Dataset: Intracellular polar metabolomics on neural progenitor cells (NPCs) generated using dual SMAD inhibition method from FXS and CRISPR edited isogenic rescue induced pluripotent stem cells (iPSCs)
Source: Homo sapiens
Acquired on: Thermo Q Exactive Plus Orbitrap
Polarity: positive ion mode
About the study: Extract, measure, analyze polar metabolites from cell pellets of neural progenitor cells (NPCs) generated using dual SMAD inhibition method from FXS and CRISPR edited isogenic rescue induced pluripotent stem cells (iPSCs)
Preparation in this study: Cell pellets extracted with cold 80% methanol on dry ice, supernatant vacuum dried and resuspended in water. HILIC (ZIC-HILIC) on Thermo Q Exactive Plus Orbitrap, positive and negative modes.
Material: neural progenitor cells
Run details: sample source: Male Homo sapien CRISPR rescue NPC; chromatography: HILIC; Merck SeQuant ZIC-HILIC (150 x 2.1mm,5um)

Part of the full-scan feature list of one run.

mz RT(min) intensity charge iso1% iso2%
396.227 5.77 2.8e5 - - -
535.120 5.77 1.8e5 - - -
488.690 5.77 1.3e5 - - -
432.200 5.77 1.3e5 - - -
710.274 5.80 3.3e5 - - -
164.092 5.80 2.9e5 - - -
443.195 5.80 2.8e5 - - -
382.211 5.80 2.7e5 - - -
299.043 5.80 1.9e5 - - -
362.175 5.80 1.7e5 - - -
131.162 5.80 1.5e5 - - -
299.175 5.80 1.4e5 - - -
388.253 5.80 1.2e5 - - -
248.112 5.80 1.2e5 - - -
206.025 5.82 5.5e5 - - -
130.050 5.82 4.4e5 - - -
248.149 5.82 3.3e5 - - -
759.265 5.82 3.2e5 - - -
189.087 5.85 3.9e5 - - -
409.183 5.85 1.3e5 - - -
172.060 5.85 1.2e5 - - -
170.064 5.85 9.0e4 - - -
201.087 5.85 8.6e4 - - -
472.176 5.87 2.4e5 - - -
118.082 5.87 2.0e5 - - -
304.299 5.87 2.0e5 - - -
232.040 5.87 1.6e5 - - -
236.035 5.87 1.6e5 - - -
126.066 5.87 1.5e5 - - -
151.097 5.87 1.3e5 - - -
760.583 5.87 1.0e5 - - -
472.162 5.87 8.6e4 - - -
242.284 5.87 8.4e4 - - -
283.069 5.89 2.9e5 - - -
128.126 5.89 1.4e5 - - -
270.217 5.89 8.7e4 - - -
116.107 5.92 1.8e5 - - -
143.154 5.92 1.5e5 - - -
163.108 5.92 1.1e5 - - -
185.165 5.92 6.1e4 - - -
124.076 5.94 6.4e5 - - -
102.055 5.94 5.3e5 - - -
153.102 5.94 4.8e5 - - -
139.086 5.94 4.6e5 - - -
187.144 5.94 3.9e5 - - -
133.076 5.94 3.4e5 - - -
138.091 5.94 3.1e5 - - -
140.071 5.94 2.7e5 - - -
163.086 5.94 2.5e5 - - -
112.076 5.94 1.9e5 - - -
136.076 5.94 1.8e5 - - -
94.065 5.94 1.7e5 - - -
215.139 5.94 1.5e5 - - -
127.039 5.94 1.4e5 - - -
108.081 5.94 1.4e5 - - -
248.077 5.94 1.1e5 - - -
180.087 5.94 1.0e5 - - -
192.102 5.94 9.6e4 - - -
227.139 5.94 9.0e4 - - -
221.128 5.94 7.3e4 - - -
170.081 5.96 2.2e5 - - -
207.113 5.96 1.2e5 - - -
214.107 5.96 1.2e5 - - -
365.157 5.96 1.1e5 - - -
192.024 5.96 9.5e4 - - -
220.108 5.96 8.8e4 - - -
217.097 5.96 8.6e4 - - -
172.144 5.96 8.5e4 - - -
225.144 5.96 7.9e4 - - -
209.128 5.96 7.2e4 - - -
255.133 5.96 6.4e4 - - -
237.123 5.99 1.2e5 - - -
321.131 5.99 1.1e5 - - -
121.040 5.99 1.1e5 - - -
254.102 5.99 1.0e5 - - -
137.082 5.99 9.8e4 - - -
83.050 5.99 7.4e4 - - -
313.175 5.99 6.7e4 - - -
98.097 6.04 2.1e5 - - -
180.138 6.04 1.9e5 - - -
165.113 6.04 1.8e5 - - -
300.201 6.04 1.3e5 - - -
177.095 6.04 1.0e5 - - -
175.108 6.04 1.0e5 - - -
114.128 6.04 8.1e4 - - -
189.113 6.04 7.6e4 - - -
108.068 6.04 7.0e4 - - -
224.139 6.04 6.2e4 - - -
112.051 6.06 6.6e5 - - -
138.055 6.06 2.7e5 - - -
89.108 6.06 2.6e5 - - -
91.055 6.06 1.9e5 - - -
244.092 6.06 1.6e5 - - -
277.104 6.06 1.2e5 - - -
131.082 6.06 1.0e5 - - -
210.076 6.06 7.5e4 - - -
103.123 6.06 6.7e4 - - -
186.124 6.08 5.0e5 - - -
204.087 6.08 2.7e5 - - -
133.097 6.08 2.1e5 - - -
266.074 6.08 2.0e5 - - -
244.079 6.08 1.8e5 - - -
128.082 6.08 8.0e4 - - -
116.144 6.08 7.9e4 - - -
172.116 6.11 3.3e5 - - -
155.118 6.11 2.7e5 - - -
153.066 6.11 1.6e5 - - -
116.090 6.11 8.9e4 - - -
158.165 6.11 7.5e4 - - -
195.076 6.11 6.6e4 - - -
73.077 6.13 3.9e5 - - -
228.134 6.13 9.6e4 - - -
268.127 6.13 7.5e4 - - -
163.123 6.13 7.3e4 - - -
176.139 6.13 6.8e4 - - -
118.134 6.13 6.8e4 - - -
157.061 6.15 1.7e5 - - -
163.098 6.15 1.1e5 - - -
178.097 6.15 1.1e5 - - -
236.091 6.15 9.1e4 - - -
200.139 6.15 8.9e4 - - -
248.170 6.15 8.4e4 - - -
72.045 6.15 7.7e4 - - -
189.102 6.15 6.9e4 - - -
163.112 6.15 6.8e4 - - -
87.044 6.15 5.4e4 - - -
275.090 6.18 8.3e4 - - -
213.159 6.18 7.2e4 - - -
245.149 6.18 7.1e4 - - -
282.119 6.20 6.1e5 1 15 -
91.054 6.20 1.8e5 - - -
128.954 6.20 1.8e5 - - -
249.144 6.20 1.6e5 - - -
284.196 6.20 1.2e5 - - -
236.139 6.20 7.5e4 - - -
187.108 6.23 4.7e5 - - -
107.061 6.23 4.3e5 - - -
98.072 6.23 3.7e5 - - -
150.077 6.23 3.4e5 - - -
193.118 6.23 2.0e5 - - -
136.067 6.23 1.2e5 - - -
154.050 6.23 9.1e4 - - -
218.129 6.23 8.9e4 - - -
166.064 6.23 8.5e4 - - -
221.186 6.23 8.5e4 - - -
126.077 6.23 7.3e4 - - -
167.093 6.25 1.7e5 - - -
193.133 6.25 1.1e5 - - -
250.118 6.25 9.5e4 - - -
147.055 6.25 7.8e4 - - -
154.072 6.25 7.7e4 - - -
155.137 6.25 7.1e4 - - -
99.092 6.27 2.4e5 - - -
152.057 6.27 2.2e5 - - -
147.092 6.27 8.0e4 - - -
116.126 6.27 7.5e4 - - -
170.064 6.27 7.1e4 - - -
230.140 6.30 1.8e5 - - -
163.144 6.30 6.0e4 - - -
118.082 6.32 2.5e5 - - -
122.071 6.32 1.9e5 - - -
428.275 6.32 1.1e5 - - -
119.086 6.32 7.1e4 - - -
122.096 6.32 6.2e4 - - -
91.055 6.35 2.1e5 - - -
277.199 6.35 1.3e5 - - -
140.126 6.35 1.2e5 - - -
114.128 6.35 7.3e4 - - -
219.134 6.35 7.2e4 - - -
195.076 6.35 6.7e4 - - -
240.142 6.35 5.8e4 - - -
81.045 6.37 4.4e5 - - -
170.129 6.37 2.2e5 - - -
135.092 6.37 1.7e5 - - -
136.087 6.37 1.5e5 - - -
184.108 6.37 1.3e5 - - -
170.092 6.37 1.2e5 - - -
203.139 6.37 1.1e5 - - -
203.102 6.37 9.9e4 - - -
176.070 6.37 8.9e4 - - -
166.064 6.37 8.6e4 - - -
236.112 6.37 7.2e4 - - -
520.508 6.37 6.8e4 - - -
156.077 6.37 6.1e4 - - -
142.097 6.39 2.6e5 - - -
195.106 6.39 2.0e5 - - -
198.123 6.39 1.9e5 - - -
119.118 6.39 1.5e5 - - -
238.118 6.39 8.8e4 - - -
174.076 6.39 8.1e4 - - -
166.072 6.42 3.4e5 - - -
233.092 6.42 9.3e4 - - -
207.017 6.42 8.2e4 - - -
150.112 6.42 7.0e4 - - -
383.217 6.42 6.9e4 - - -
162.050 6.44 1.7e5 - - -
222.108 6.44 1.6e5 - - -
136.067 6.44 1.3e5 - - -
130.106 6.44 1.2e5 - - -
221.074 6.44 1.0e5 - - -
239.248 6.44 9.6e4 - - -
127.106 6.44 9.3e4 - - -
119.035 6.44 7.0e4 - - -
206.092 6.44 6.9e4 - - -
118.091 6.46 2.5e5 - - -
160.108 6.46 1.5e5 - - -
192.102 6.46 6.9e4 - - -
220.097 6.46 6.7e4 - - -
147.149 6.46 6.5e4 - - -
120.091 6.49 1.7e5 - - -
217.118 6.49 1.6e5 - - -
116.118 6.49 7.9e4 - - -
130.086 6.51 3.5e5 - - -
167.154 6.51 2.4e5 - - -
154.097 6.51 1.5e5 - - -
167.118 6.51 1.5e5 - - -
228.134 6.51 1.1e5 - - -
164.082 6.51 9.3e4 - - -
219.113 6.51 8.4e4 - - -
217.097 6.51 8.3e4 - - -
163.123 6.51 7.5e4 - - -
197.128 6.54 2.7e5 - - -
339.373 6.54 2.0e5 - - -
225.123 6.54 1.7e5 - - -
119.083 6.54 1.6e5 - - -
99.056 6.54 1.4e5 - - -
150.103 6.54 1.4e5 - - -
155.154 6.54 1.3e5 - - -
222.123 6.54 1.1e5 - - -
185.165 6.54 9.2e4 - - -
222.076 6.54 9.2e4 - - -
174.102 6.54 9.1e4 - - -
268.127 6.54 8.9e4 - - -
114.078 6.54 7.5e4 - - -
248.233 6.54 6.9e4 - - -
210.133 6.54 6.6e4 - - -
118.075 6.56 2.9e5 - - -
192.113 6.56 2.2e5 - - -
268.116 6.56 2.1e5 - - -
156.113 6.56 2.0e5 - - -
188.092 6.56 1.8e5 - - -
212.118 6.56 1.6e5 - - -
175.144 6.56 1.1e5 - - -
230.102 6.56 1.0e5 - - -
183.080 6.56 1.0e5 - - -
212.212 6.56 9.5e4 - - -
161.128 6.56 9.2e4 - - -
210.076 6.56 8.5e4 - - -
214.126 6.56 5.8e4 - - -
118.134 6.58 8.2e4 - - -
145.097 6.61 2.2e5 - - -
306.080 6.61 1.5e5 - - -
192.138 6.61 1.3e5 - - -
180.087 6.61 1.0e5 - - -
278.247 6.61 9.1e4 - - -
251.054 6.63 1.9e5 - - -
166.134 6.63 1.7e5 - - -
158.117 6.63 1.6e5 - - -
213.094 6.63 1.1e5 - - -
148.087 6.63 9.2e4 - - -
163.112 6.63 7.8e4 - - -
116.057 6.65 5.5e5 - - -
194.048 6.65 4.9e5 - - -
116.053 6.65 3.4e5 - - -
91.055 6.65 2.4e5 - - -
197.092 6.65 2.2e5 - - -
140.082 6.65 1.9e5 - - -
71.062 6.65 1.7e5 - - -
194.092 6.65 1.4e5 - - -
189.160 6.65 1.4e5 - - -
324.130 6.65 1.2e5 - - -
182.085 6.65 1.0e5 - - -
220.133 6.65 6.3e4 - - -
154.134 6.68 6.6e5 - - -
116.084 6.68 6.2e5 - - -
116.110 6.68 6.1e5 - - -
160.034 6.68 4.9e5 - - -
116.077 6.68 4.7e5 - - -
235.080 6.68 2.7e5 - - -
79.042 6.68 2.1e5 - - -
378.132 6.68 2.1e5 - - -
252.048 6.68 2.0e5 - - -
275.101 6.68 1.8e5 - - -
760.584 6.68 1.2e5 - - -
273.121 6.68 1.1e5 - - -
297.079 6.68 1.0e5 - - -
112.095 6.68 8.6e4 - - -
138.052 6.70 4.3e5 - - -
283.132 6.70 3.7e5 - - -
191.081 6.70 2.6e5 - - -
390.148 6.70 2.4e5 - - -
384.143 6.70 2.3e5 - - -
354.169 6.70 1.9e5 - - -
180.113 6.70 1.7e5 - - -
82.014 6.70 1.6e5 - - -
310.106 6.70 1.6e5 - - -
210.124 6.70 1.5e5 - - -
264.191 6.70 1.3e5 - - -
119.060 6.70 1.3e5 - - -
134.118 6.70 1.3e5 - - -
144.138 6.70 1.2e5 - - -
186.160 6.70 8.9e4 - - -
115.465 6.70 8.6e4 - - -
227.139 6.70 8.0e4 - - -
142.086 6.73 2.2e5 - - -
279.093 6.73 1.8e5 - - -
236.071 6.73 1.7e5 - - -
247.106 6.73 1.6e5 - - -
178.086 6.73 1.5e5 - - -
174.128 6.73 1.3e5 - - -
241.118 6.73 1.3e5 - - -
103.123 6.73 1.3e5 - - -
365.105 6.73 1.2e5 - - -
156.149 6.73 9.8e4 - - -
198.112 6.75 4.3e5 - - -
126.091 6.75 2.9e5 - - -
111.044 6.75 2.8e5 - - -
327.158 6.75 2.5e5 - - -
220.093 6.75 2.4e5 - - -
129.139 6.75 2.4e5 - - -
140.068 6.75 2.2e5 - - -
124.039 6.75 1.9e5 - - -
224.091 6.75 1.8e5 - - -
160.097 6.75 1.7e5 - - -
175.086 6.75 1.7e5 - - -
225.144 6.75 1.5e5 - - -
168.102 6.75 1.4e5 - - -
236.091 6.75 1.3e5 - - -
239.160 6.75 1.3e5 - - -
464.190 6.75 1.2e5 - - -
280.186 6.75 1.2e5 - - -
150.102 6.75 1.1e5 - - -
156.102 6.75 1.0e5 - - -
82.066 6.75 1.0e5 - - -
241.154 6.77 4.5e5 - - -
116.085 6.77 3.4e5 - - -
294.129 6.77 2.6e5 - - -
255.155 6.77 2.5e5 - - -
226.045 6.77 1.8e5 - - -
153.139 6.77 1.7e5 - - -
161.071 6.77 1.5e5 - - -
240.180 6.77 1.0e5 - - -
196.108 6.77 9.1e4 - - -
221.186 6.77 8.4e4 - - -
91.095 6.77 7.6e4 - - -
147.044 6.80 3.4e5 - - -
241.098 6.80 1.2e5 - - -
95.049 6.80 1.2e5 - - -
228.134 6.80 8.7e4 - - -
123.044 6.82 5.4e5 - - -
128.118 6.82 4.5e5 - - -
119.049 6.82 3.9e5 - - -
144.113 6.82 3.8e5 - - -
91.055 6.82 3.7e5 - - -
210.196 6.82 2.5e5 - - -
162.091 6.82 2.5e5 - - -
223.107 6.82 2.2e5 - - -
150.091 6.82 1.3e5 - - -
206.129 6.82 1.3e5 - - -
283.175 6.82 1.2e5 - - -
237.196 6.82 1.2e5 - - -
131.162 6.82 1.1e5 - - -
200.139 6.82 1.1e5 - - -
246.112 6.82 1.1e5 - - -
160.181 6.82 1.0e5 - - -
169.133 6.82 8.8e4 - - -
150.112 6.82 8.6e4 - - -
182.129 6.84 2.6e5 - - -
216.123 6.84 2.0e5 - - -
316.190 6.84 1.7e5 - - -
179.154 6.84 1.5e5 - - -
212.139 6.87 2.7e5 - - -
178.133 6.87 2.2e5 - - -
121.076 6.87 1.8e5 - - -
132.149 6.87 1.8e5 - - -
121.065 6.87 1.5e5 - - -
208.133 6.87 1.5e5 - - -
182.165 6.87 1.3e5 - - -
112.112 6.87 1.3e5 - - -
158.129 6.89 3.0e5 - - -
125.107 6.89 1.9e5 - - -
294.202 6.89 1.7e5 - - -
154.053 6.89 1.3e5 - - -
268.186 6.89 1.2e5 - - -
136.112 6.89 1.1e5 - - -
212.105 6.89 9.3e4 - - -
148.087 6.89 7.7e4 - - -
239.248 6.89 6.4e4 - - -
201.087 6.92 2.2e5 - - -
256.069 6.92 1.2e5 - - -
166.064 6.92 1.2e5 - - -
178.097 6.92 1.0e5 - - -
236.112 6.92 9.4e4 - - -
250.118 6.92 7.3e4 - - -
193.154 6.94 1.8e5 - - -
147.076 6.94 1.6e5 - - -
105.122 6.94 1.4e5 - - -
177.066 6.94 1.1e5 - - -
137.082 6.94 1.0e5 - - -
177.095 6.94 9.3e4 - - -
